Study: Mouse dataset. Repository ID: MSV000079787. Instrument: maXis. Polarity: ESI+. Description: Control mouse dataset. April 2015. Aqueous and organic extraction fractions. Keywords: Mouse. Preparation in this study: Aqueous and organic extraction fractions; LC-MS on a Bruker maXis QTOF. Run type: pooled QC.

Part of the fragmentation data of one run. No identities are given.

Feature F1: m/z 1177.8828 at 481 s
pic 339.2681 / 8.6; pic 357.2787 / 100.0; pic 358.2819 / 26.7; pic 359.2864 / 4.5; pic 375.2894 / 19.7; pic 376.2904 / 4.7; pic 393.2942 / 3.7; pic 767.5819 / 3.3; pic 785.5873 / 11.4; pic 786.5912 / 5.7; pic 787.6022 / 3.5

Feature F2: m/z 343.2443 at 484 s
pic 105.0689 / 4.4; pic 129.0670 / 7.2; pic 131.0462 / 4.9; pic 133.1057 / 4.4; pic 151.1128 / 5.5; pic 153.0121 / 4.4; pic 173.0895 / 4.5; pic 184.2059 / 4.4; pic 194.0656 / 4.4; pic 199.0854 / 5.3; pic 201.1971 / 5.4; pic 206.9285 / 4.8; pic 214.8793 / 5.4; pic 214.9902 / 4.9; pic 225.1756 / 4.3; pic 254.1012 / 5.2; pic 268.9565 / 4.4; pic 283.1978 / 4.7; pic 291.2318 / 5.2; pic 302.7208 / 4.4; pic 316.2273 / 4.7; pic 343.2446 / 100.0

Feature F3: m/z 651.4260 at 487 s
pic 102.0612 / 1.4; pic 104.1082 / 1.3; pic 121.0906 / 1.2; pic 121.1081 / 1.4; pic 197.1581 / 1.2; pic 205.1898 / 1.7; pic 233.0864 / 1.6; pic 351.9775 / 1.2; pic 388.1660 / 1.3; pic 396.6658 / 1.2; pic 409.2057 / 1.3; pic 417.1467 / 1.3; pic 476.2944 / 1.3; pic 480.9663 / 1.2; pic 513.2989 / 1.3; pic 521.2731 / 1.2; pic 531.2350 / 1.4; pic 538.2303 / 1.3; pic 576.3128 / 1.2; pic 585.7008 / 1.2; pic 600.3126 / 1.2; pic 651.4262 / 100.0

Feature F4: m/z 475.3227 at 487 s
pic 133.0986 / 2.4; pic 136.9320 / 2.0; pic 153.0936 / 1.8; pic 163.1526 / 1.7; pic 167.0527 / 1.8; pic 184.0685 / 2.0; pic 192.9941 / 1.5; pic 201.1604 / 2.1; pic 205.0575 / 1.5; pic 286.9580 / 1.6; pic 304.2562 / 1.6; pic 311.1129 / 1.6; pic 312.2653 / 2.3; pic 335.2551 / 1.8; pic 380.0530 / 1.5; pic 395.2155 / 1.9; pic 411.0556 / 1.5; pic 413.2413 / 1.8; pic 414.2473 / 1.7; pic 417.2366 / 2.6; pic 431.2277 / 2.0; pic 475.3218 / 100.0

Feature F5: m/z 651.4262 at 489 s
pic 110.0731 / 3.2; pic 131.0713 / 1.6; pic 151.0101 / 1.7; pic 191.1902 / 1.8; pic 199.1837 / 1.7; pic 240.1346 / 2.4; pic 291.1537 / 1.9; pic 293.0415 / 1.5; pic 409.2379 / 1.9; pic 438.7849 / 1.7; pic 440.2661 / 1.7; pic 464.0990 / 1.6; pic 482.7926 / 1.6; pic 487.1403 / 2.0; pic 491.2913 / 1.7; pic 499.7040 / 1.5; pic 508.2196 / 1.7; pic 571.3044 / 1.8; pic 579.0681 / 1.9; pic 580.0743 / 1.6; pic 599.1088 / 1.9; pic 651.4272 / 100.0

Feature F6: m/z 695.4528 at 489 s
pic 129.1033 / 3.9; pic 136.0694 / 2.3; pic 183.1152 / 2.2; pic 191.1819 / 2.4; pic 199.0981 / 2.3; pic 223.1614 / 2.2; pic 290.1087 / 2.4; pic 337.2811 / 2.6; pic 341.2254 / 2.2; pic 344.3168 / 2.4; pic 448.2400 / 2.3; pic 452.4215 / 2.4; pic 460.9146 / 2.8; pic 545.1831 / 2.4; pic 580.8367 / 2.4; pic 587.0213 / 2.3; pic 610.6948 / 2.5; pic 655.3827 / 5.4; pic 657.4028 / 4.0; pic 673.3580 / 2.5; pic 693.4300 / 2.7; pic 695.4536 / 100.0

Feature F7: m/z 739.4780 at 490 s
pic 104.1060 / 3.7; pic 105.1159 / 3.4; pic 129.1016 / 5.8; pic 136.0744 / 5.9; pic 171.1002 / 3.3; pic 184.0709 / 4.4; pic 252.1066 / 3.4; pic 267.1579 / 3.3; pic 351.1991 / 3.6; pic 384.2276 / 3.4; pic 389.9550 / 3.7; pic 407.1351 / 3.3; pic 416.7005 / 3.6; pic 427.1157 / 4.1; pic 439.3622 / 3.3; pic 457.2347 / 3.6; pic 522.3029 / 3.8; pic 644.0086 / 4.9; pic 703.2541 / 3.7; pic 707.0857 / 3.7; pic 736.4198 / 3.8; pic 739.4757 / 100.0

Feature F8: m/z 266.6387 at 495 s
pic 77.9173 / 9.7; pic 98.9824 / 10.8; pic 104.1048 / 41.1; pic 109.1056 / 12.1; pic 112.9886 / 42.7; pic 118.9198 / 48.1; pic 136.9314 / 28.5; pic 158.0358 / 13.4; pic 162.9462 / 39.3; pic 166.0588 / 20.2; pic 172.9535 / 14.8; pic 174.9774 / 10.0; pic 180.9578 / 33.0; pic 181.9601 / 12.7; pic 184.0723 / 100.0; pic 184.8835 / 11.9; pic 185.0919 / 11.8; pic 192.9579 / 20.4; pic 193.0938 / 10.8; pic 198.9707 / 16.1; pic 210.9671 / 31.8; pic 228.9800 / 23.7

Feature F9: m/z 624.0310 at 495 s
pic 393.9676 / 2.9; pic 415.9733 / 2.3; pic 455.9855 / 2.7; pic 475.9943 / 3.8; pic 477.9902 / 6.3; pic 540.0046 / 16.3; pic 558.0152 / 3.8; pic 622.0291 / 100.0; pic 624.0308 / 2.6

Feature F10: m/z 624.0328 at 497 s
pic 393.9707 / 2.7; pic 413.9770 / 2.9; pic 455.9905 / 2.6; pic 475.9913 / 4.7; pic 477.9878 / 5.7; pic 540.0052 / 14.0; pic 558.0142 / 4.7; pic 622.0286 / 100.0; pic 624.0271 / 2.1

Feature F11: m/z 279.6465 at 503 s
pic 98.9855 / 9.5; pic 104.1054 / 20.6; pic 110.9756 / 11.2; pic 112.9911 / 21.6; pic 118.9179 / 28.5; pic 124.9991 / 62.2; pic 131.0005 / 8.0; pic 135.9240 / 9.6; pic 136.9309 / 28.0; pic 154.9399 / 15.5; pic 162.9460 / 41.6; pic 163.0119 / 8.1; pic 166.0621 / 28.1; pic 168.0440 / 9.7; pic 179.0771 / 9.3; pic 180.9567 / 24.7; pic 181.0228 / 21.9; pic 184.0728 / 100.0; pic 198.9662 / 13.0; pic 210.9672 / 10.7; pic 240.1001 / 35.6; pic 241.1035 / 9.7

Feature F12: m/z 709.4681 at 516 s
pic 104.1010 / 1.5; pic 129.1015 / 1.0; pic 244.1317 / 0.9; pic 303.0500 / 0.9; pic 335.0554 / 0.9; pic 335.1865 / 0.9; pic 341.0040 / 0.9; pic 345.2038 / 0.9; pic 366.0655 / 1.0; pic 375.2343 / 1.0; pic 476.2295 / 0.9; pic 488.5955 / 0.9; pic 535.1461 / 0.9; pic 554.8121 / 0.9; pic 555.9565 / 1.0; pic 572.9973 / 0.9; pic 609.4022 / 1.0; pic 621.9960 / 1.2; pic 626.2180 / 0.9; pic 690.2680 / 0.9; pic 691.1281 / 1.0; pic 709.4673 / 100.0

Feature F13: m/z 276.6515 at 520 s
pic 104.1066 / 55.4; pic 112.9887 / 40.5; pic 118.9186 / 32.0; pic 131.0013 / 26.3; pic 135.9210 / 49.0; pic 136.9302 / 100.0; pic 154.9420 / 29.1; pic 158.0359 / 28.5; pic 162.9461 / 70.3; pic 166.0641 / 44.0; pic 167.0478 / 32.0; pic 172.9484 / 30.7; pic 180.9553 / 66.5; pic 184.0720 / 95.6; pic 185.9341 / 38.0; pic 192.9609 / 56.0; pic 193.9688 / 27.2; pic 198.9666 / 32.6; pic 210.9669 / 50.0; pic 240.0968 / 28.2; pic 246.9822 / 32.6; pic 258.0399 / 39.6

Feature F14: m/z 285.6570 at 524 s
pic 104.1056 / 50.1; pic 112.9899 / 64.2; pic 118.9203 / 34.7; pic 125.0000 / 27.5; pic 131.0014 / 23.6; pic 136.9304 / 85.6; pic 154.9406 / 26.5; pic 162.9457 / 65.1; pic 163.0176 / 12.0; pic 166.0619 / 13.0; pic 172.9505 / 14.1; pic 180.9583 / 42.0; pic 184.0730 / 100.0; pic 192.9573 / 33.3; pic 198.9673 / 16.1; pic 210.9688 / 37.6; pic 216.9777 / 13.9; pic 228.9798 / 22.2; pic 236.9829 / 12.7; pic 240.0275 / 10.8; pic 240.0944 / 15.8; pic 254.9945 / 13.7

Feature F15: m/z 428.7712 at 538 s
pic 112.9904 / 19.5; pic 130.0186 / 11.5; pic 158.0380 / 19.8; pic 162.9431 / 13.5; pic 163.1125 / 12.6; pic 166.0871 / 11.5; pic 169.0447 / 12.0; pic 184.0709 / 100.0; pic 192.9528 / 30.2; pic 199.1446 / 16.4; pic 240.1003 / 21.2; pic 244.0230 / 11.5; pic 290.1584 / 11.5; pic 296.0535 / 12.5; pic 315.1704 / 14.8; pic 317.1773 / 11.4; pic 319.1896 / 12.5; pic 321.2051 / 19.8; pic 333.1726 / 39.6; pic 335.1895 / 35.8; pic 339.2151 / 37.8; pic 357.2249 / 12.2

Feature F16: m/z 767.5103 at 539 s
pic 104.1087 / 1.4; pic 110.0744 / 1.6; pic 120.0822 / 1.8; pic 129.1044 / 2.1; pic 137.1278 / 1.4; pic 160.1193 / 1.5; pic 170.1410 / 1.4; pic 225.1072 / 1.4; pic 229.1274 / 1.4; pic 357.1381 / 1.8; pic 447.2300 / 1.5; pic 536.7635 / 1.4; pic 538.2447 / 1.5; pic 540.9445 / 1.4; pic 543.3264 / 1.4; pic 554.1047 / 1.4; pic 624.9916 / 1.6; pic 634.8718 / 1.4; pic 641.5436 / 1.4; pic 656.5001 / 1.6; pic 746.9424 / 1.4; pic 767.5083 / 100.0

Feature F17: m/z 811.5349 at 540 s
pic 110.0689 / 2.9; pic 120.0812 / 2.9; pic 159.0985 / 1.9; pic 184.0732 / 3.4; pic 252.1636 / 2.0; pic 313.2736 / 2.5; pic 317.1558 / 2.0; pic 327.2815 / 2.1; pic 424.1842 / 1.9; pic 463.3109 / 1.9; pic 485.2585 / 1.9; pic 518.3088 / 2.8; pic 532.9847 / 1.9; pic 534.7551 / 2.1; pic 544.3355 / 2.9; pic 566.3521 / 2.0; pic 615.7715 / 1.8; pic 668.0652 / 1.8; pic 712.2075 / 2.0; pic 742.3533 / 2.5; pic 748.1994 / 2.1; pic 811.5361 / 100.0

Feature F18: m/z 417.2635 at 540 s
pic 113.0616 / 14.3; pic 145.0105 / 14.3; pic 160.0564 / 16.9; pic 169.0007 / 14.8; pic 169.0524 / 15.0; pic 170.0060 / 13.9; pic 184.0719 / 16.9; pic 230.9464 / 15.3; pic 251.1060 / 17.4; pic 275.1708 / 13.9; pic 287.1842 / 13.9; pic 289.0861 / 17.1; pic 317.1733 / 20.4; pic 339.2109 / 15.5; pic 341.0750 / 15.5; pic 351.1891 / 16.7; pic 392.7675 / 17.4; pic 414.2652 / 15.3; pic 414.7563 / 27.0; pic 415.2499 / 15.0; pic 415.3067 / 69.0; pic 417.2637 / 100.0

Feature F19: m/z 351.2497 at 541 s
pic 96.9985 / 10.2; pic 153.9914 / 9.4; pic 155.0007 / 10.8; pic 163.0219 / 15.3; pic 183.0352 / 9.2; pic 189.9567 / 10.0; pic 199.9964 / 10.3; pic 220.0388 / 9.4; pic 233.0592 / 14.8; pic 239.0308 / 9.4; pic 242.0960 / 10.9; pic 261.1031 / 9.9; pic 267.0995 / 9.7; pic 276.8869 / 9.7; pic 277.0822 / 9.4; pic 282.3480 / 9.2; pic 290.0953 / 10.2; pic 313.2089 / 10.0; pic 317.1805 / 14.3; pic 348.7120 / 18.8; pic 349.2330 / 17.4; pic 351.2491 / 100.0

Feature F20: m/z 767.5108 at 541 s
pic 129.1005 / 0.9; pic 159.1035 / 0.9; pic 171.1054 / 0.9; pic 173.0478 / 0.9; pic 178.1190 / 0.9; pic 184.0740 / 1.0; pic 272.7627 / 1.0; pic 401.6961 / 1.0; pic 437.4022 / 0.9; pic 459.5273 / 0.9; pic 484.0925 / 0.9; pic 496.7679 / 1.1; pic 502.2523 / 0.9; pic 507.2288 / 0.9; pic 515.2973 / 0.9; pic 522.3443 / 1.1; pic 526.1559 / 0.8; pic 542.6955 / 0.9; pic 554.7559 / 0.8; pic 568.0630 / 1.2; pic 764.5813 / 1.0; pic 767.5096 / 100.0

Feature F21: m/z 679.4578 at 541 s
pic 104.1057 / 0.9; pic 184.0742 / 0.5; pic 244.2499 / 0.6; pic 349.2372 / 0.9; pic 350.2316 / 0.6; pic 351.2480 / 3.9; pic 352.2501 / 0.9; pic 353.2631 / 0.5; pic 413.2296 / 0.6; pic 423.1519 / 0.7; pic 447.2355 / 0.6; pic 459.0539 / 0.5; pic 460.3596 / 0.7; pic 476.2643 / 0.8; pic 490.1677 / 0.5; pic 491.2695 / 0.6; pic 550.9328 / 0.6; pic 567.2048 / 0.5; pic 580.9761 / 0.6; pic 622.0207 / 0.6; pic 676.0749 / 0.6; pic 679.4582 / 100.0

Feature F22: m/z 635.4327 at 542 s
pic 282.7394 / 0.5; pic 318.2055 / 0.7; pic 326.2040 / 0.7; pic 337.2108 / 0.9; pic 525.2017 / 0.5; pic 622.0233 / 0.7; pic 635.4336 / 100.0

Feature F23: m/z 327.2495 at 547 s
pic 66.9535 / 4.0; pic 97.9909 / 3.8; pic 131.0802 / 5.5; pic 155.0824 / 3.5; pic 159.1160 / 5.0; pic 161.9326 / 3.8; pic 172.9404 / 3.9; pic 189.0433 / 8.3; pic 190.9454 / 3.5; pic 200.1062 / 3.5; pic 218.9096 / 3.9; pic 233.0673 / 12.3; pic 239.1816 / 3.5; pic 249.1178 / 4.2; pic 251.0807 / 4.1; pic 265.1903 / 3.8; pic 271.0660 / 3.6; pic 277.1009 / 4.8; pic 281.1587 / 3.5; pic 282.2744 / 4.0; pic 304.1965 / 4.5; pic 327.2483 / 100.0

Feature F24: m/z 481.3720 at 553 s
pic 95.0872 / 13.3; pic 133.0875 / 14.7; pic 135.1194 / 14.1; pic 157.0792 / 9.3; pic 173.0401 / 9.7; pic 201.9303 / 9.8; pic 234.9532 / 8.0; pic 236.9645 / 8.1; pic 262.8848 / 9.0; pic 285.2686 / 12.6; pic 285.2915 / 8.1; pic 285.9715 / 9.0; pic 290.0685 / 8.0; pic 311.3173 / 8.0; pic 313.2720 / 12.3; pic 327.2404 / 8.0; pic 338.2253 / 8.1; pic 341.2370 / 8.4; pic 341.3028 / 100.0; pic 342.3087 / 26.1; pic 343.3148 / 11.2; pic 368.7209 / 9.3

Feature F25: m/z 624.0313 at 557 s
pic 393.9730 / 3.4; pic 475.9930 / 3.1; pic 477.9885 / 4.6; pic 540.0063 / 12.2; pic 558.0159 / 2.8; pic 622.0291 / 100.0; pic 624.0336 / 2.8

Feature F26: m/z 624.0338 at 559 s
pic 393.9692 / 3.5; pic 455.9873 / 2.0; pic 475.9928 / 2.9; pic 477.9881 / 4.3; pic 540.0048 / 12.4; pic 558.0145 / 3.9; pic 622.0290 / 100.0; pic 624.0310 / 3.4

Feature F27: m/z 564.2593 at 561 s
pic 136.9283 / 48.2; pic 154.9394 / 22.6; pic 184.0700 / 26.0; pic 192.9607 / 57.8; pic 210.9662 / 42.7; pic 307.0840 / 18.0; pic 341.3015 / 17.8; pic 347.9310 / 16.9; pic 353.1252 / 17.3; pic 403.1923 / 16.9; pic 414.1083 / 17.1; pic 459.2127 / 74.7; pic 468.2188 / 40.9; pic 477.2268 / 100.0; pic 478.2299 / 42.2; pic 495.2439 / 41.6; pic 534.2557 / 31.3; pic 535.2669 / 17.1; pic 536.2705 / 19.9; pic 561.3750 / 23.7; pic 561.4093 / 25.8; pic 562.3968 / 19.2

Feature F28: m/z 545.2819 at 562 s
pic 136.9323 / 12.2; pic 146.9805 / 33.9; pic 184.0719 / 58.0; pic 189.9906 / 14.4; pic 194.9990 / 28.7; pic 207.9969 / 41.8; pic 216.9866 / 13.0; pic 267.2700 / 15.6; pic 341.3018 / 100.0; pic 342.3051 / 15.7; pic 382.9869 / 16.1; pic 421.2646 / 14.8; pic 443.2480 / 27.1; pic 459.2205 / 26.4; pic 460.2261 / 17.5; pic 461.2605 / 86.5; pic 462.2652 / 14.3; pic 477.2228 / 34.7; pic 487.2776 / 38.0; pic 488.2824 / 17.4; pic 495.2344 / 17.5; pic 495.2411 / 12.1

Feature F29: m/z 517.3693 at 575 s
pic 118.0180 / 6.6; pic 120.0809 / 6.5; pic 147.1174 / 6.3; pic 149.0135 / 6.6; pic 195.0067 / 6.0; pic 209.9368 / 6.0; pic 227.0131 / 6.9; pic 227.9917 / 6.4; pic 267.0961 / 7.9; pic 292.9359 / 6.1; pic 302.8905 / 6.7; pic 304.1996 / 6.0; pic 304.9413 / 6.2; pic 318.9655 / 7.0; pic 343.1865 / 7.0; pic 353.1869 / 10.8; pic 364.0272 / 7.2; pic 432.0739 / 6.7; pic 477.3027 / 6.1; pic 479.3191 / 19.3; pic 480.3044 / 7.2; pic 517.3716 / 100.0

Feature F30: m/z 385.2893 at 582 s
pic 104.0392 / 9.5; pic 122.1066 / 11.3; pic 173.0451 / 10.0; pic 183.9834 / 10.2; pic 195.0345 / 9.4; pic 201.0899 / 13.4; pic 212.0022 / 9.5; pic 232.9346 / 14.7; pic 251.0996 / 9.8; pic 269.0006 / 10.8; pic 289.9122 / 10.2; pic 303.2405 / 12.6; pic 309.0839 / 11.5; pic 317.2121 / 10.5; pic 320.0791 / 9.8; pic 321.2127 / 27.1; pic 338.3363 / 15.3; pic 339.2158 / 18.7; pic 341.1226 / 9.4; pic 341.2522 / 9.5; pic 357.2260 / 13.5; pic 385.2913 / 100.0
